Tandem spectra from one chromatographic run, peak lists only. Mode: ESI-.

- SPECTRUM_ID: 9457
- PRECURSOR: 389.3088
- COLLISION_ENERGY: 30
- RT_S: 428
59.014;100
87.009;11
97.066;6
113.061;7

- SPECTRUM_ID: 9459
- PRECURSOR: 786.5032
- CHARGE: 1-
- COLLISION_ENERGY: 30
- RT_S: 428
168.043;9
203.181;4
224.070;8
233.225;2
257.228;24
275.202;3
277.217;100
278.221;3
293.212;5
295.264;3
299.205;2
301.173;4
301.180;2
301.217;98
301.262;3
302.221;6
303.233;4
502.289;9
526.296;2
786.514;5

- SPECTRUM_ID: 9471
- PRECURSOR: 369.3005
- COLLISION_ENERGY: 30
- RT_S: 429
59.014;100
61.945;34
131.133;31
369.304;65

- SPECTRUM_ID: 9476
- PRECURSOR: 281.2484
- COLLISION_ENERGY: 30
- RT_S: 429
281.140;1
281.182;1
281.249;100
281.330;1

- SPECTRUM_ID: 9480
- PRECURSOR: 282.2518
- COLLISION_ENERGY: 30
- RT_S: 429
50.683;8
56.495;7
96.271;6
101.973;7
107.244;7
282.252;100

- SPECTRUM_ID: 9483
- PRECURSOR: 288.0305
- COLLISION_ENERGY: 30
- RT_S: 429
59.014;100
185.963;2
203.973;10
227.973;11

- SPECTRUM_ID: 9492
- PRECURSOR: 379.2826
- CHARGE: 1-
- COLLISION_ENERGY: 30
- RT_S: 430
59.014;18
297.240;10
297.280;100
379.283;19

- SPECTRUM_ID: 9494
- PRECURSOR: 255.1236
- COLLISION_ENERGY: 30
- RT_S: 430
123.081;44
255.124;100

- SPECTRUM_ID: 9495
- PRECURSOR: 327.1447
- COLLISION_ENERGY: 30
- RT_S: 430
59.014;100
327.145;73

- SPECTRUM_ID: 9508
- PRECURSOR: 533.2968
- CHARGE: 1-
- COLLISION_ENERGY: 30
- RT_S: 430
59.014;100
75.913;29
85.903;34
97.066;33
358.328;34

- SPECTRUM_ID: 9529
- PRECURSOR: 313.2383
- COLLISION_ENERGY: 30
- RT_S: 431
59.014;100
87.009;39
121.020;16
171.125;17
313.237;92

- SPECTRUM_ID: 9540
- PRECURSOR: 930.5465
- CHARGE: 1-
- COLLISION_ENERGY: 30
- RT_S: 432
97.495;10
141.017;100
209.446;11
280.953;11

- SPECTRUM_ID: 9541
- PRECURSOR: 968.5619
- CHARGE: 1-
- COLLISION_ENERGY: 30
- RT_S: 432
141.017;100
301.220;5
303.232;5
367.819;3
649.115;3

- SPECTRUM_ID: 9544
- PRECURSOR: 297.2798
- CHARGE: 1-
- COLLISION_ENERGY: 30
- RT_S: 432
297.243;11
297.280;100
297.368;1

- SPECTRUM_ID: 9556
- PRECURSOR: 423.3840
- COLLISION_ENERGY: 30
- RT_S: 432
122.074;4
262.128;4
336.231;4
423.386;100

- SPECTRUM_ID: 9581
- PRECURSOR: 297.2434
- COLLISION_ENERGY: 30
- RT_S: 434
211.089;4
297.243;100

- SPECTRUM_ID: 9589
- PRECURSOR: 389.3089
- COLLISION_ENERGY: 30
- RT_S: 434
59.014;100
81.103;5
87.009;7
158.896;5

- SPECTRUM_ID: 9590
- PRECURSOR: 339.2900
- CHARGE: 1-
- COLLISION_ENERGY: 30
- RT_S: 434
58.088;9
79.115;7
106.007;8
339.286;100

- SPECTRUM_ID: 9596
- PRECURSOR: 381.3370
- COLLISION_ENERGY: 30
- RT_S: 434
64.061;10
66.130;8
71.056;10
150.202;9
381.340;100

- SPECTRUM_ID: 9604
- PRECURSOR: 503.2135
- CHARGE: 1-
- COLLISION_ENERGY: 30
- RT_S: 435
59.014;21
97.066;7
276.827;6
468.906;7
503.214;100

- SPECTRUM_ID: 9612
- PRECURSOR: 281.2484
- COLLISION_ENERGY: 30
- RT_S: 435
237.186;1
281.249;100

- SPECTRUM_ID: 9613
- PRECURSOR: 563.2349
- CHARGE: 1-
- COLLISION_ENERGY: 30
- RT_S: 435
85.468;4
149.422;4
173.249;4
262.133;4
503.215;100
504.218;4

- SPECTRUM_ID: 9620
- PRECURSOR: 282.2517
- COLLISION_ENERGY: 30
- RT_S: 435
54.867;6
74.189;6
96.673;7
122.402;6
282.252;100

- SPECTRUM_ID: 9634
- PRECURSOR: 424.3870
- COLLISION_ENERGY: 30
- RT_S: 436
59.014;100
138.124;2
365.343;18
383.291;4
383.353;71
424.390;12

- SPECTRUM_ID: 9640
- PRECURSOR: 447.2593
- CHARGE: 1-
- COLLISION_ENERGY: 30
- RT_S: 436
52.258;32
59.014;100
60.215;35
73.057;32
74.569;33
91.799;40
92.217;34
97.066;47
165.230;33

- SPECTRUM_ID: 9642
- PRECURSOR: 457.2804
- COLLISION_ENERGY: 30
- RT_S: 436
59.014;100
62.953;36
73.017;30
76.897;28
171.104;29
203.194;33

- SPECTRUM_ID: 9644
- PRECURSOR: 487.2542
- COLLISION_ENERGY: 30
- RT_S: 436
59.014;100
114.865;31
157.214;36

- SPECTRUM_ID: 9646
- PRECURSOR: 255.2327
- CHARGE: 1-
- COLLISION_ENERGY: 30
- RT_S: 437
87.009;1
255.233;100

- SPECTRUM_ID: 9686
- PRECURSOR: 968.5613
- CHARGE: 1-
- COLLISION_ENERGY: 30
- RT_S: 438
141.017;100
294.993;3
301.215;5
311.960;3
346.924;3
643.478;3
812.504;4

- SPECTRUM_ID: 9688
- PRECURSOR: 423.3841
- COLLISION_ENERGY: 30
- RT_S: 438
100.656;12
150.006;13
167.197;12
423.386;100

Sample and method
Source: Caenorhabditis elegans
Acquired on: Thermo Orbitrap ID-X Tribrid
Preparation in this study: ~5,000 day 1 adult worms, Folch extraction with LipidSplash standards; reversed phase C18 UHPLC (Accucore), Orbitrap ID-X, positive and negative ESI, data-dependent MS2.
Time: day 1 adult
Medium: NGM plates with OP50, 51 mM NaCl
Material: whole worms (day 1 adults)
Genotype: wild type
Method: negative mode lipidomics, C18
Title: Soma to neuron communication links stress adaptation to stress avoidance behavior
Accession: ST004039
